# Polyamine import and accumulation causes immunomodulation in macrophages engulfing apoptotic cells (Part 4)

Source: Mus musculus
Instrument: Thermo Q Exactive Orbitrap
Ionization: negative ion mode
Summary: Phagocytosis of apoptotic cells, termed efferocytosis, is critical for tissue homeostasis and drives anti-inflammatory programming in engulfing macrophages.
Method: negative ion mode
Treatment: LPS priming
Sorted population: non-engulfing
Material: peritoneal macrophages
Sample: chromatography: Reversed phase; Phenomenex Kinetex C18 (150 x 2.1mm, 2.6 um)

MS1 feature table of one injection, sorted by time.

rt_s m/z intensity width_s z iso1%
106 241.057 2.2e4 2 - -
106 283.264 1.8e4 5 - -
106 171.040 1.5e4 14 - -
106 83.043 1.4e4 11 - -
106 116.933 1.6e5 6 - -
106 110.023 1.3e5 26 - -
106 91.002 1.3e5 25 - -
106 254.176 1.1e5 1 - -
106 112.039 1.0e5 44 - -
106 130.050 8.3e4 41 - -
106 112.014 4.8e4 6 - -
106 177.094 3.6e4 6 - -
106 141.021 2.7e4 7 - -
106 127.005 2.2e4 5 - -
106 170.118 2.1e4 1 - -
106 127.025 2.0e4 6 - -
106 139.061 2.0e4 12 - -
106 89.034 1.9e4 50 - -
106 137.071 1.9e4 20 - -
106 209.084 1.9e4 3 - -
106 182.056 1.9e4 8 - -
106 174.077 1.6e4 8 - -
106 201.077 1.4e4 5 - -
106 153.041 1.4e4 3 - -
107 117.054 1.0e5 19 - -
107 108.044 7.8e4 3 - -
107 126.055 4.2e4 23 - -
107 131.070 4.2e4 34 - -
107 201.113 3.9e4 2 - -
107 253.144 3.8e4 1 - -
107 99.044 3.2e4 28 - -
107 237.116 3.2e4 5 - -
107 104.010 1.9e4 9 - -
107 443.040 1.7e4 3 - -
107 154.050 1.7e4 12 - -
107 121.003 1.4e4 2 - -
107 310.163 1.4e5 2 - -
107 117.018 7.9e4 59 - -
107 127.039 5.7e4 29 - -
107 283.110 5.1e4 1 - -
107 166.061 4.2e4 13 - -
107 136.039 4.1e4 3 - -
107 136.006 3.7e4 16 - -
107 394.975 3.5e4 2 - -
107 171.138 3.4e4 19 - -
107 201.149 3.2e4 5 - -
107 152.001 2.4e4 18 - -
107 168.040 2.3e4 12 - -
107 176.046 2.1e4 10 - -
107 174.066 2.1e4 10 - -
107 111.030 2.1e4 5 - -
107 88.011 1.9e4 19 - -
107 183.027 1.8e4 11 - -
107 102.029 1.6e4 3 - -
107 188.093 1.4e4 3 - -
107 164.082 3.1e4 23 - -
107 341.179 2.6e4 3 - -
107 381.047 2.4e4 4 - -
107 202.073 2.4e4 9 - -
107 160.062 2.3e4 8 - -
107 96.044 2.0e4 16 - -
107 141.054 2.0e4 28 - -
107 152.082 1.9e4 12 - -
107 163.078 1.8e4 5 - -
107 135.038 1.7e4 11 - -
108 307.065 1.6e5 6 - -
108 368.976 1.4e5 1 - -
108 367.031 9.2e4 3 - -
108 363.060 8.9e4 4 - -
108 300.043 8.5e4 4 - -
108 321.080 7.2e4 6 - -
108 93.000 6.9e4 12 - -
108 377.076 6.8e4 3 - -
108 172.097 6.7e4 35 - -
108 223.100 6.6e4 5 - -
108 143.045 6.0e4 20 - -
108 157.061 5.9e4 16 - -
108 367.086 4.7e4 6 - -
108 152.967 4.6e4 6 - -
108 281.121 4.0e4 2 - -
108 381.101 3.7e4 6 - -
108 170.978 2.7e4 6 - -
108 327.093 2.6e4 5 - -
108 131.984 2.5e4 26 - -
108 126.066 1.9e4 10 - -
108 435.019 1.9e4 3 - -
108 122.071 1.9e4 9 - -
108 162.030 1.7e4 6 - -
108 177.040 1.6e4 4 - -
108 119.043 1.5e4 4 - -
108 227.165 1.5e4 4 - -
108 163.096 1.4e4 5 - -
108 330.081 1.3e4 4 - -
108 353.070 1.4e5 7 - -
108 241.081 1.2e5 5 - -
108 92.973 9.5e4 24 - -
108 287.087 9.1e4 5 - -
108 164.045 7.1e4 18 - -
108 267.072 6.9e4 6 - -
108 301.041 6.3e4 4 - -
108 377.022 5.3e4 4 - -
108 127.013 5.1e4 34 - -
108 76.968 4.2e4 3 - -
108 444.142 4.0e4 5 - -
108 281.088 3.1e4 7 - -
108 112.003 3.0e4 60 - -
108 302.099 2.5e4 3 - -
108 88.039 2.2e4 30 - -
108 389.068 2.0e4 4 - -
108 76.002 1.8e4 3 - -
108 149.054 1.7e4 6 - -
108 149.034 1.7e4 8 - -
108 183.067 1.7e4 9 - -
108 204.088 1.6e4 1 - -
108 169.011 1.4e4 10 - -
109 139.050 6.6e4 15 - -
109 178.061 5.2e4 12 - -
109 194.097 2.2e4 9 - -
109 147.055 1.9e4 9 - -
109 237.062 1.6e4 4 - -
109 333.060 1.4e4 2 - -
109 147.030 1.3e4 7 - -
109 295.137 8.7e4 3 1 22
109 110.071 5.4e4 13 - -
109 171.076 3.1e4 17 - -
109 355.195 2.5e4 3 - -
109 131.043 1.2e4 3 - -
109 443.141 1.4e5 4 - -
109 144.065 1.0e5 30 - -
109 146.023 8.9e4 5 - -
109 135.044 8.5e4 5 - -
109 112.998 8.3e4 29 - -
109 76.968 4.8e4 2 - -
109 130.086 4.4e4 26 - -
109 98.043 4.3e4 14 - -
109 140.034 3.4e4 17 - -
109 124.058 2.8e4 13 - -
109 354.072 2.4e4 5 - -
109 194.905 2.4e4 8 - -
109 445.138 2.0e4 4 - -
109 339.002 1.9e4 3 - -
109 194.973 1.8e4 14 - -
109 93.027 1.7e4 14 - -
109 199.169 1.7e4 12 - -
109 162.018 1.6e4 3 - -
109 129.969 1.5e4 2 - -
109 188.057 1.4e4 5 - -
109 71.271 1.3e4 2 - -
110 309.170 1.5e5 1 - -
110 158.081 1.3e5 43 - -
110 283.137 1.2e5 1 - -
110 252.103 1.1e5 7 - -
110 476.978 6.1e4 1 - -
110 257.176 4.1e4 2 - -
110 125.899 3.8e4 7 - -
110 159.084 3.8e4 14 - -
110 125.054 3.4e4 15 - -
110 116.923 2.9e4 15 - -
110 276.053 2.8e4 5 - -
110 343.099 2.5e4 5 - -
110 102.028 2.4e4 9 - -
110 162.099 2.0e4 7 - -
110 212.093 2.0e4 2 - -
110 216.088 1.9e4 10 - -
110 302.073 1.8e4 3 - -
110 171.957 1.5e4 5 - -
110 118.028 1.2e4 2 - -
110 151.039 1.4e5 3 - -
110 534.984 6.4e4 2 - -
110 277.144 4.5e4 1 - -
110 141.091 4.0e4 6 - -
110 136.015 2.2e4 2 - -
110 282.083 2.2e4 5 - -
110 290.197 2.2e4 2 - -
110 205.072 2.1e4 10 - -
110 222.065 2.1e4 4 - -
110 135.011 1.5e4 4 - -
110 256.192 7.1e4 1 - -
110 137.023 3.4e4 22 - -
110 193.008 2.5e4 44 - -
110 139.014 2.3e4 16 - -
111 165.040 1.3e5 2 - -
111 225.061 6.1e4 2 - -
111 307.158 2.3e4 1 - -
111 309.153 1.4e5 3 1 19
111 365.140 1.1e5 2 - -
111 253.093 3.8e4 9 - -
111 313.114 3.5e4 8 - -
111 619.288 3.1e4 1 - -
111 277.184 2.6e4 3 - -
111 242.943 2.1e4 3 - -
111 120.995 2.0e4 12 - -
111 156.029 1.7e4 3 - -
111 174.991 1.7e4 7 - -
111 566.346 1.6e4 4 - -
111 100.022 1.6e4 8 - -
112 359.065 9.5e4 8 1 18
112 105.018 5.6e4 17 - -
112 141.029 4.7e4 56 - -
112 221.957 2.5e4 5 - -
112 254.176 2.1e4 2 - -
112 238.087 1.9e4 3 - -
112 178.993 1.9e4 7 - -
112 203.990 1.8e4 5 - -
112 283.264 1.8e4 12 - -
112 134.023 1.5e4 3 - -
112 234.975 9.1e4 5 - -
112 275.168 8.1e4 2 - -
112 215.165 6.8e4 2 - -
112 223.124 5.6e4 8 - -
112 187.009 4.6e4 6 - -
112 135.944 4.5e4 8 - -
112 220.960 3.7e4 6 - -
112 235.973 3.7e4 6 - -
112 94.970 3.2e4 16 - -
112 255.232 3.2e4 22 - -
112 223.028 3.1e4 2 - -
112 236.971 2.9e4 7 - -
112 100.932 2.6e4 15 - -
112 284.990 2.5e4 6 - -
112 137.939 2.2e4 4 - -
112 218.006 2.0e4 6 - -
112 158.977 1.8e4 4 - -
112 177.967 1.8e4 4 - -
112 187.097 1.6e4 4 - -
112 323.168 1.6e5 3 1 20
112 237.098 1.1e5 9 - -
112 118.925 1.0e5 23 - -
112 345.049 8.6e4 9 1 18
112 208.104 5.7e4 9 - -
112 116.070 5.4e4 44 - -
112 99.007 4.1e4 20 - -
112 155.070 2.2e4 9 - -
112 228.994 2.0e4 3 - -
112 160.938 1.9e4 5 - -
112 84.950 1.8e4 9 - -
112 291.200 1.7e4 2 - -
112 129.018 1.5e4 3 - -
113 233.066 1.2e5 2 - -
113 279.163 1.2e5 2 - -
113 125.899 9.7e4 4 - -
113 236.105 9.7e4 1 - -
113 123.007 9.4e4 3 - -
113 187.061 6.0e4 2 - -
113 111.007 5.4e4 3 - -
113 160.934 5.3e4 8 - -
113 623.344 4.6e4 1 - -
113 355.139 4.6e4 1 - -
113 77.792 3.8e4 2 - -
113 139.002 3.7e4 1 - -
113 158.938 3.6e4 1 - -
113 447.143 3.4e4 2 - -
113 369.155 3.1e4 2 - -
113 127.896 2.9e4 6 - -
113 411.094 2.9e4 1 - -
113 79.955 2.8e4 4 - -
113 369.127 2.8e4 1 - -
113 97.028 2.5e4 2 - -
113 147.945 2.3e4 10 - -
113 224.121 2.2e4 6 - -
113 159.938 1.9e4 3 - -
113 140.070 1.1e4 4 - -
113 201.040 4.2e4 2 - -
113 213.149 4.0e4 5 - -
113 93.033 3.4e4 4 - -
113 393.158 3.2e4 2 - -
113 185.045 3.1e4 2 - -
113 305.033 2.6e4 4 - -
113 197.026 1.9e4 4 - -
113 211.133 1.7e4 2 - -
113 143.034 1.3e4 3 - -
113 138.018 1.5e5 3 - -
114 353.200 1.3e5 2 1 17
114 251.112 2.0e4 9 - -
114 295.086 1.9e4 9 - -
114 222.955 1.6e4 3 - -
114 222.120 1.6e5 11 - -
114 337.184 1.3e5 3 1 23
114 115.919 9.7e4 45 - -
114 297.119 7.5e4 10 - -
114 151.060 6.3e4 18 - -
114 651.375 5.7e4 1 - -
114 169.833 5.4e4 3 - -
114 397.226 4.8e4 2 - -
114 132.867 4.3e4 5 - -
114 81.296 3.9e4 1 - -
114 425.110 3.6e4 1 - -
114 482.254 2.9e4 4 - -
114 134.864 2.4e4 5 - -
114 150.001 2.1e4 2 - -
114 602.346 1.7e4 1 - -
114 461.159 1.6e4 3 - -
115 283.104 1.0e5 9 - -
115 144.922 4.4e4 15 - -
115 144.040 2.9e4 20 - -
115 323.190 2.7e4 1 - -
115 205.107 2.0e4 7 - -
115 367.160 1.6e4 2 - -
115 131.989 1.5e4 9 - -
115 100.022 1.2e4 3 - -
115 568.362 4.3e4 7 - -
115 367.215 2.6e4 2 - -
115 303.200 2.3e4 2 - -
115 407.187 1.1e5 3 1 19
115 135.893 6.7e4 3 - -
115 167.836 6.0e4 3 - -
115 125.899 4.7e4 2 - -
115 153.991 4.6e4 13 - -
115 171.830 2.8e4 2 - -
115 160.867 2.5e4 3 - -
116 116.933 5.6e4 3 - -
116 290.197 3.6e4 2 - -
116 132.899 3.6e4 3 - -
116 421.203 3.6e4 2 - -
116 158.870 3.6e4 4 - -
116 155.107 2.3e4 6 - -
116 84.800 2.2e4 2 - -
116 238.087 1.6e4 3 - -
116 311.117 1.5e4 6 - -
116 212.978 1.4e4 5 - -
116 337.205 1.2e5 3 - -
116 407.280 9.4e4 1 - -
116 252.103 8.4e4 4 - -
116 582.377 4.3e4 7 1 34
116 599.320 3.7e4 2 - -
116 443.195 3.5e4 11 - -
116 367.231 2.8e4 2 - -
116 377.290 2.4e4 13 - -
116 846.620 2.1e4 6 - -
116 229.180 1.8e4 5 - -
116 455.268 1.7e4 4 - -
116 306.200 1.6e4 12 - -
116 403.252 1.2e4 9 - -
116 225.110 1.2e5 3 - -
116 353.215 1.0e5 2 1 15
116 225.124 3.0e4 2 - -
116 239.095 2.6e4 4 - -
116 99.007 2.6e4 4 - -
117 473.282 1.0e5 2 1 38
117 381.231 7.5e4 2 - -
117 321.210 5.9e4 2 - -
117 270.207 4.4e4 3 - -
117 159.101 3.4e4 3 - -
117 381.246 2.3e4 2 - -
117 287.081 2.0e4 2 - -
117 159.938 1.4e4 4 - -
117 113.979 1.3e4 3 - -
117 365.164 1.5e5 12 - -
117 903.462 1.1e5 2 2 91
117 818.592 9.4e4 7 - -
117 351.220 8.9e4 2 - -
117 473.402 6.2e4 3 1 43
117 789.548 5.5e4 8 - -
117 369.021 4.4e4 8 - -
117 357.122 4.3e4 10 - -
117 844.607 3.9e4 7 - -
117 425.257 3.8e4 2 - -
117 469.283 3.7e4 2 - -
117 383.036 3.3e4 7 - -
117 407.265 3.0e4 13 - -
117 464.314 2.7e4 9 - -
117 497.167 2.7e4 7 - -
117 152.034 2.5e4 3 - -
117 389.274 2.3e4 10 - -
117 403.288 2.0e4 13 - -
117 449.312 1.9e4 3 - -
117 524.299 1.8e4 2 - -
117 792.575 1.4e4 6 - -
117 812.543 1.3e4 6 - -
117 279.082 1.2e4 2 - -
117 489.147 1.0e4 7 - -
118 804.576 8.4e4 7 1 50
118 395.247 6.7e4 2 - -
118 429.180 6.3e4 9 1 25
118 830.591 4.6e4 6 1 41
118 411.169 4.0e4 12 - -
118 371.138 3.5e4 9 - -
118 125.899 3.1e4 2 - -
118 832.605 3.0e4 4 1 37
118 419.151 2.8e4 14 - -
118 116.923 1.9e4 7 - -
118 444.198 1.2e4 7 - -
118 357.246 1.1e4 10 - -
118 421.263 1.1e4 7 - -
118 480.309 1.1e4 4 - -
118 439.273 4.1e4 2 - -
118 425.185 3.0e4 11 1 25
118 383.174 2.4e4 7 - -
118 810.527 1.6e4 7 - -
118 391.288 1.4e4 9 - -
118 444.142 1.2e4 7 - -
118 421.148 1.1e4 8 - -
118 453.271 1.4e5 12 1 28
118 305.197 1.1e5 14 - -
118 788.545 1.1e5 8 - -
118 489.277 7.2e4 2 - -
118 819.595 4.2e4 7 1 35
118 838.559 2.3e4 6 - -
118 367.160 1.8e4 5 - -
118 197.013 1.5e4 3 - -
